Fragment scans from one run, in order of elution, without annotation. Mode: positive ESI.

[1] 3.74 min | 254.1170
strong (>30%): 156.0811
medium (5-30%): 79.0568 81.0629 91.0551 100.1240 107.0703 111.0459 121.1078 123.0869 150.1301 153.0699 153.0787 154.0234 154.1241 157.0783 157.0875 163.0818 181.0750 195.0312 209.1750 236.1992 254.1172

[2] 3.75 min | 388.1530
strong (>30%): 88.0382 91.0611 105.0677 112.1092 112.1143 120.0148 138.0221 138.0288 145.0996 149.0279 159.0840 177.0942 177.1028 187.1584 240.1212 245.1722 264.9541 264.9753 273.1042 331.1396 352.2338 370.1594

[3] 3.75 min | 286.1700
strong (>30%): 112.1144 126.1273 157.0862
medium (5-30%): 83.0836 83.0889 95.0841 105.0339 111.0836 123.0853 123.0901 140.1067 144.0797 150.1014 158.0901 167.0830 168.1022 168.1122 181.0980 200.1097 204.1135 204.1268 211.0798

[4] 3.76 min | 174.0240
strong (>30%): 102.0373 129.0363 130.0296
medium (5-30%): 77.0426 91.0524 91.0590 102.0307 103.0394 103.0514 103.0579 105.0762 106.0726 117.0676 130.0650 131.0266 142.0774 144.0790 145.0640 147.0524 147.0987 159.0680 160.1045

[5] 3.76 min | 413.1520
strong (>30%): 112.1088 112.1162 115.0874 149.0233 154.0541 167.0704 171.1012 175.8240 219.0832 228.1688 239.0731 239.0845 313.0979 313.1410 325.1957 341.1496 395.1702
medium (5-30%): 100.1132 111.0475 242.1306 395.1215 395.2325

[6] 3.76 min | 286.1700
strong (>30%): 112.1119 112.1178 126.1273 157.0874
medium (5-30%): 83.0881 105.0383 111.0791 129.0675 140.1134 144.0821 150.0997 158.0909 160.0847 162.0656 168.1035 173.0822 181.0587 181.0776 204.1289 204.9857 211.0765 246.1185

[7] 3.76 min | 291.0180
strong (>30%): 106.0692 111.0525 149.0230 152.0696 155.0817 160.0780 164.0335 170.0668 174.0952 188.0755 191.0822 193.1309 207.0809 209.0567 210.1141
medium (5-30%): 105.0407 119.0484 144.0791 163.1344 170.0902 189.0066 204.9785

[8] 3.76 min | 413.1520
strong (>30%): 84.0866 112.1081 112.1154 140.0831 160.0376 171.1127 181.1036 202.0540 217.0855 223.1130 239.0769 267.1564 269.0597 283.0594 303.1225 310.1348 313.0960 326.0636 331.1041 332.1160 395.2562 413.1461

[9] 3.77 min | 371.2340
strong (>30%): 182.1552 210.1496
medium (5-30%): 97.0659 100.1116 100.1186 111.0455 112.1086 112.1145 112.1192 114.0951 140.0732 149.0282 175.1156 182.0377 189.0593 211.1523 227.1737 228.1593 243.9902 244.2011 248.9702 371.2379

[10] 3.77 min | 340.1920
strong (>30%): 112.1106 149.0226 149.0302 213.1934 322.2500
medium (5-30%): 70.0688 100.1101 100.1165 112.1184 114.0917 116.0766 180.8832 196.1757 197.1799 209.1681 223.1479 252.1390 258.0741 259.0735 295.1451 323.1427 323.2477

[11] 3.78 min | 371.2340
strong (>30%): 112.1126 210.1516
medium (5-30%): 89.0623 98.0703 100.1116 113.1145 130.0481 132.0837 142.1219 149.0293 182.1587 213.1238 218.1772 223.1565 225.1256 227.1765 244.1097 260.1114 268.1213 353.1663 353.2182 354.2545

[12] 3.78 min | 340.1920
strong (>30%): 100.1100 112.1132 196.1720 213.1974 226.1989 340.1933
medium (5-30%): 84.0876 98.1021 113.1113 114.0862 128.1099 149.0195 151.0894 184.1386 195.1526 214.1965 214.2063 258.0774 260.1154 322.2388 322.2505 323.2399

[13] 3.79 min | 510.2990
strong (>30%): 213.1262
medium (5-30%): 116.0696 116.0752 121.0726 169.0949 199.1788 211.1265 212.0984 227.1695 227.1873 296.1363 300.1669 305.1539 318.1396 324.1609 430.1629 466.2512 495.7812 502.2369
weak (<5%): 174.1005 273.0824 412.2082

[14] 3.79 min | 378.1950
strong (>30%): 219.1278 378.1948
medium (5-30%): 74.0653 126.1335 142.1324 181.0964 183.0687 194.1642 230.1793 240.1268 251.1364 262.0578 265.0786 275.1288 279.1616 294.2572 297.1577 315.2082 316.1280 320.1765 333.1268 360.1895

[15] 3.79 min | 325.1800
strong (>30%): 149.0235 154.1243 197.0816 200.0055 243.9915 325.1845
medium (5-30%): 83.0854 100.0438 112.1113 135.0860 149.0323 152.1031 191.1006 199.9949 200.0758 207.0625 210.1257 212.1139 267.0900 267.1195 267.1347 279.1631

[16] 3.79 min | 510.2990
strong (>30%): 169.1049 213.1211 359.6604 390.1912 492.2195 510.2960
medium (5-30%): 138.1355 187.0798 294.1790 318.1089 332.1770 337.1159 362.0936 363.1487 367.1338 376.1458 379.1450 390.2081 396.1049 429.1438 493.2269 493.2811

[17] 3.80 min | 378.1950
strong (>30%): 220.1010 252.1130 255.0848 297.1576 378.1963
medium (5-30%): 112.1105 112.1157 112.1227 134.0983 152.0659 166.0531 189.0744 190.0512 193.0991 207.0968 208.0672 296.1575 319.0542 333.1438 351.2258 360.1475 361.1784

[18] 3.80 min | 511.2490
strong (>30%): 112.1096 121.0651 128.0657 140.0843 156.0790 219.1097 224.1525 272.1089 287.1281 295.1560 311.1076 312.2370 322.1782 344.1292 347.1510 430.1776 434.1605 465.1617 468.2123 475.2759 493.2240 494.2257

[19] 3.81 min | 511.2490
strong (>30%): 124.0843 129.1065 145.0938 174.0657 175.0907 223.0914 243.1011 287.2251 298.1471 303.1612 327.1246 339.0913 360.1803 364.0826 364.1296 389.1490 411.1469 413.1736 428.2137 459.1283 480.6929 493.2216

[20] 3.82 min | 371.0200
strong (>30%): 112.1115 130.0500 132.0846 179.0326
medium (5-30%): 77.0454 93.0704 111.0472 111.0896 112.1197 114.0977 119.0503 147.0146 157.0567 170.0862 180.0312 242.1882 261.1114 267.1222 290.1117 291.1641 336.2264 353.1152

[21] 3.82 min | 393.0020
strong (>30%): 112.1141 117.0842 139.1247 151.1006 221.1194 277.0688 375.1969 376.1500
medium (5-30%): 97.0352 136.0565 149.0282 169.1102 218.1198 221.0042 229.0486 231.0937 265.1590 273.0841 276.1305 305.1513 336.1411 375.1549

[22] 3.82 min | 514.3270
strong (>30%): 100.1139
medium (5-30%): 103.0418 112.1138 114.0922 153.0812 178.1207 228.0876 239.1868 248.0673 325.1150 371.2187 380.9977 383.1842 397.1929 417.1663 417.2865 438.1341 450.0981 472.1361 478.1944 497.1783 497.2976

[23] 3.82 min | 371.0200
strong (>30%): 112.1121 179.0326
medium (5-30%): 83.0873 105.0756 126.0903 130.0505 135.0443 146.0643 155.0876 157.0475 173.0361 177.0659 179.0406 209.0500 233.1783 243.9889 251.0952 254.1026 289.0911 290.1161 309.2078 325.2183

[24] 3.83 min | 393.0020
strong (>30%): 83.0864 112.1176 113.1175 128.0723 150.0563 184.1375 201.0221 223.0698 254.0810 265.1193 275.1475 277.0724 281.1154 311.0737 322.1100 348.2416 374.1710 375.1503 375.1918 376.1776 376.2113 376.2587

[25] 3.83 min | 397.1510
strong (>30%): 112.1127 116.0659 116.0761 149.0250 151.0776 186.1065 211.0932 211.1546 226.9978 228.0966 236.0552 259.1028 263.0818 265.0821 291.0681 305.0554 309.1776 315.1648 316.1218 316.1354 320.0632 322.0926

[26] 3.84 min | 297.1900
strong (>30%): 200.0711 216.0672
medium (5-30%): 81.0686 100.0826 111.0517 112.1120 114.1031 121.0988 131.0873 132.0864 149.0273 151.0753 155.0883 159.1180 166.0843 172.0753 172.1157 198.0555 200.1008 206.1201 219.1926 237.1123

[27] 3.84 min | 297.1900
strong (>30%): 200.0710 216.0694
medium (5-30%): 112.1126 115.0776 121.0703 130.0561 132.0545 135.0558 135.0668 142.0862 143.0801 152.0891 154.0702 169.0940 181.1102 188.1089 198.0594 215.1428 215.9758 237.0897 237.1109 265.1198

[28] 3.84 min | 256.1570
strong (>30%): 238.0861
medium (5-30%): 91.0570 96.0864 97.0688 112.1135 123.0842 135.0717 142.0639 160.0427 165.0685 179.0804 179.0932 182.0660 184.0692 194.0932 210.1306 211.0801 216.0737 238.1042 239.0436 239.0964 256.1606

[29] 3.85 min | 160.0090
strong (>30%): 77.0380 105.0368 133.0362
medium (5-30%): 76.0365 77.0458 91.0539 102.0339 102.0402 104.0225 104.0298 104.0492 105.0306 105.0762 115.0532 131.0546 132.0513 133.0267
weak (<5%): 78.0434 104.0570 116.0662 119.0864 145.0943

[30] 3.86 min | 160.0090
strong (>30%): 77.0388 105.0321 133.0246
medium (5-30%): 78.0436 79.0555 102.0351 104.0309 105.0401 105.0747 115.0557 117.0608 117.0707 130.0269 130.0737 132.0451 133.0344 134.0349 147.0162
weak (<5%): 76.0308 128.0607 130.0659

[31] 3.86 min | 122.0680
strong (>30%): 77.0416 79.0559 95.0929 106.0670 107.0717 107.0769 120.0840
medium (5-30%): 51.0315 66.0480 79.0647 80.0537 82.0763 90.0481 91.0548 92.0510 94.0610 105.0637 106.0459 106.0613 107.0433 107.0526 120.0709

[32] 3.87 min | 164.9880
strong (>30%): 91.0187 119.0115
medium (5-30%): 92.0307 103.0568 105.0645 115.0555 119.0198 120.0763 121.0399 123.0849 138.0430 139.0529 147.0003 147.0102 147.0240 148.0072 163.0533
weak (<5%): 63.0290 79.0563 91.0538 108.0616 120.0201

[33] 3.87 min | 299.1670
strong (>30%): 112.1106 200.0923 201.0721
medium (5-30%): 112.1213 152.1061 153.0925 166.1532 183.0829 186.0590 190.1369 193.1006 196.1127 196.1615 200.0681 217.0691 217.0890 217.1006 222.0832 226.0971 242.1767 295.2325 299.1693

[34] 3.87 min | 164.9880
strong (>30%): 91.0188 147.0068
medium (5-30%): 63.0257 80.0598 83.0919 91.0528 98.0229 115.0509 115.0570 119.0084 119.0163 121.0703 126.0267 132.0924 139.0543 163.0507
weak (<5%): 77.0393 109.0688 137.0727

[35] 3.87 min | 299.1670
strong (>30%): 112.1134 200.0950
medium (5-30%): 97.0686 98.0737 108.0437 115.0746 126.0968 141.0591 141.0751 145.9681 146.0678 151.0957 154.0852 175.0494 182.1564 188.0776 189.0945 195.1024 199.0901 201.0770 224.0941 229.1193

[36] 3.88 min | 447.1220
strong (>30%): 157.0504 157.0579 179.0306 179.0411 215.0522 254.1312 429.1964
medium (5-30%): 80.0564 112.1129 126.0583 210.1122 216.1241 247.0228 273.0378 273.0913 313.7719 351.1654 375.2138 389.0949 389.1109 389.1283 419.1486

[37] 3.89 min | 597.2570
strong (>30%): 100.1124 112.1144 118.0911 124.1142 154.0549 227.1805 240.1568 268.1830 276.0815 285.2017 288.0997 337.1064 417.3221 437.0959 437.2473 472.2461 537.2537 544.2892 553.2328 580.2652 580.2936 580.4065

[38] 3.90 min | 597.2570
strong (>30%): 184.0733 198.1291 210.1479 227.1687 282.0967 354.2398 388.0646 398.1660 415.0961 435.1697 453.3313 467.2591 470.1620 486.2292 508.8426 525.2787 547.5288 553.2886 580.4095
medium (5-30%): 245.1160 250.9834 333.7086

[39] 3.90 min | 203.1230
strong (>30%): 104.0496 121.0768 122.0962
medium (5-30%): 105.0556
weak (<5%): 122.0757

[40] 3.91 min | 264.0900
strong (>30%): 81.0699 81.0758 98.0976 149.0284 183.1172
medium (5-30%): 56.0530 79.0536 91.0547 119.0549 121.0705 130.0514 135.0454 147.0856 149.0194 150.0367 159.0517 159.0899 165.0714 171.0824 176.0852 247.0864 247.1095

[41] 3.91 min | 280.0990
strong (>30%): 202.0509 226.0863
medium (5-30%): 112.1123 123.0812 149.0243 188.1528 193.0966 201.0462 201.0583 213.0770 213.0881 214.0877 214.1063 215.0969 217.0974 238.1217 244.1146 252.0996 263.1217
weak (<5%): 224.0226 234.1247 246.1017

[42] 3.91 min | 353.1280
strong (>30%): 112.1148 149.0238 153.0654 207.0651 235.1433 247.1327 265.1406 265.1530
medium (5-30%): 93.0687 126.1296 156.1101 175.1012 193.1321 196.0612 196.1201 209.0753 253.1556 266.1459 272.0949 277.0834 307.1598 335.1440

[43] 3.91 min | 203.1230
strong (>30%): 104.0502 121.0769 122.0971
weak (<5%): 105.0515

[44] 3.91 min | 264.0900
strong (>30%): 81.0682 81.0744 98.0982 121.0302 149.0200 149.0297 247.0982
medium (5-30%): 79.0585 121.0394 145.0510 148.0433 160.0380 164.9920 165.0997 166.0536 166.0611 166.1528 182.0866 183.0391 205.9303 219.1653 247.1828

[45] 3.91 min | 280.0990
strong (>30%): 201.0516 202.0540 213.0784 226.0853 227.0878 238.0830 252.1039
medium (5-30%): 56.0548 98.0593 109.1011 147.0401 149.0309 173.0600 180.1441 181.0569 193.0838 199.0717 201.0410 214.0840 214.0965 263.0730 263.1241

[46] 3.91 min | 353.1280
strong (>30%): 112.1132 149.0245 207.0754 209.0778 253.1492 265.1321 265.1462 272.0942 307.1463
medium (5-30%): 104.0178 111.0556 133.0384 153.0705 171.0764 203.0826 207.0635 213.0772 235.1523 247.1316 271.1100 271.1286 271.1686

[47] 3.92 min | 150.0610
strong (>30%): 106.0678 107.0731 107.0827 108.0750 108.0835
medium (5-30%): 65.0382 65.0431 68.0488 68.9429 74.0166 77.0443 79.0514 92.0572 93.0449 93.0558 95.0257 95.0313 106.0605 107.0097 110.0183 125.0221 134.0996

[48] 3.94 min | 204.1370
strong (>30%): 122.0970
medium (5-30%): 123.0900 123.0988 164.0610
weak (<5%): 81.0469

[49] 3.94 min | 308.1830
strong (>30%): 109.0660 145.1017 149.0251 163.1128 173.0939 191.1071 222.0922 227.0981
medium (5-30%): 105.0685 112.1088 123.0609 129.0658 131.0905 140.0579 163.0555 173.1075 181.0571 204.0666 204.0847 219.0888 222.1412 226.1102

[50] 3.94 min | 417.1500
strong (>30%): 110.0810 112.1160 131.0495 157.1176 185.0159 196.1397 197.0559 201.1185 237.0852 256.1529 256.1653 259.0155 268.1197 287.1427 289.1359 290.1411 310.2444 326.2496 327.0582 346.1314 377.1177 389.1624

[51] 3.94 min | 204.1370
strong (>30%): 122.0945 122.1025 164.0613
medium (5-30%): 55.0586 79.0559 81.0454 81.0491 83.0831 105.0577 107.0729 121.1007 123.0919 123.0992 163.0552 164.0679 164.0798
weak (<5%): 86.0095 107.0819 115.0516 123.1070 135.0920 160.0711

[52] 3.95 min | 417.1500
strong (>30%): 114.0937 114.1215 171.1024 187.9524 189.1044 189.1115 215.0518 226.1211 227.0999 230.0561 235.0680 241.0740 252.1677 278.0083 278.1110 282.0351 295.0646 303.1272 311.1947 313.1252 336.1313 399.1714

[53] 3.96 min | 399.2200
strong (>30%): 109.0664 112.1143 205.0711 206.1197 219.1524 224.1365 229.1624 264.0770 286.0990 301.1526 364.1925 370.1376 381.2274
medium (5-30%): 116.0726 126.9815 137.0723 168.1145 210.1591 219.0791 318.1544 353.1482 364.0824

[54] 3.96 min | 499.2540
strong (>30%): 89.0547 89.0660 111.0436 112.1116 112.1202 128.0693 133.0900 137.0562 213.1318 240.1369 267.1121 313.1263 325.0963 355.2988 370.1355 371.3098 389.1346 439.3707 455.2231 481.1798
medium (5-30%): 158.0611 303.1467

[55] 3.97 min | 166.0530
strong (>30%): 84.9607 133.0531 152.0682
medium (5-30%): 77.0410 79.0534 92.0551 103.0531 104.0485 104.0556 107.0750 120.0850 130.0672 134.0527 140.0503 147.0580 147.0670 148.0754 150.0519
weak (<5%): 113.0398 121.0331 122.0724 140.0601

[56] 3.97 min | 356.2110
strong (>30%): 112.1122
medium (5-30%): 113.1151 114.0948 123.0854 143.9571 153.1064 169.0915 181.0425 211.0375 239.1412 256.0907 257.0927 257.1067 264.1095 270.0726 275.0986 275.1129 275.1440 282.1115 293.1377 312.1861 356.2092

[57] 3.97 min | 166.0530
strong (>30%): 84.9611 133.0522
medium (5-30%): 64.0398 77.0407 96.0443 103.0561 105.0536 120.0814 121.0318 123.1032 134.0549 139.1008 140.0623 148.0763 152.0561 152.0641
weak (<5%): 65.0386 78.0374 81.0713 91.0521 121.0630 147.0685

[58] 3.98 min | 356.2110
strong (>30%): 112.1125 112.1213 275.1085
medium (5-30%): 71.0558 100.1129 110.0702 114.0939 122.0314 143.0917 163.1179 169.0630 215.0917 221.1307 257.0804 257.0987 274.0716 274.0818 274.1065 275.0028 312.2019 321.1621 339.2216

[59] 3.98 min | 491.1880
strong (>30%): 103.0384 112.1169 119.0699 134.0918 201.0568 207.0639 257.0694 291.1833 298.1738 318.1526 329.0999 337.0466 375.2043 381.2068 387.1196 395.2500 400.1654 429.1711 445.2838 447.2167 457.7866 473.3219

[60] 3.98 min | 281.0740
strong (>30%): 149.0248
medium (5-30%): 112.1116 121.0260 165.0137 165.0207 193.0501 200.0722
weak (<5%): 113.1210 150.0252 159.0472 165.0321 204.1086 222.1271

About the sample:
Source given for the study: cover crops
Preparation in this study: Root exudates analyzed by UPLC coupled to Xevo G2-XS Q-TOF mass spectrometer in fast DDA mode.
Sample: material: root exudate
Data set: CoverCrop RootExudates LCMS/MS DDA
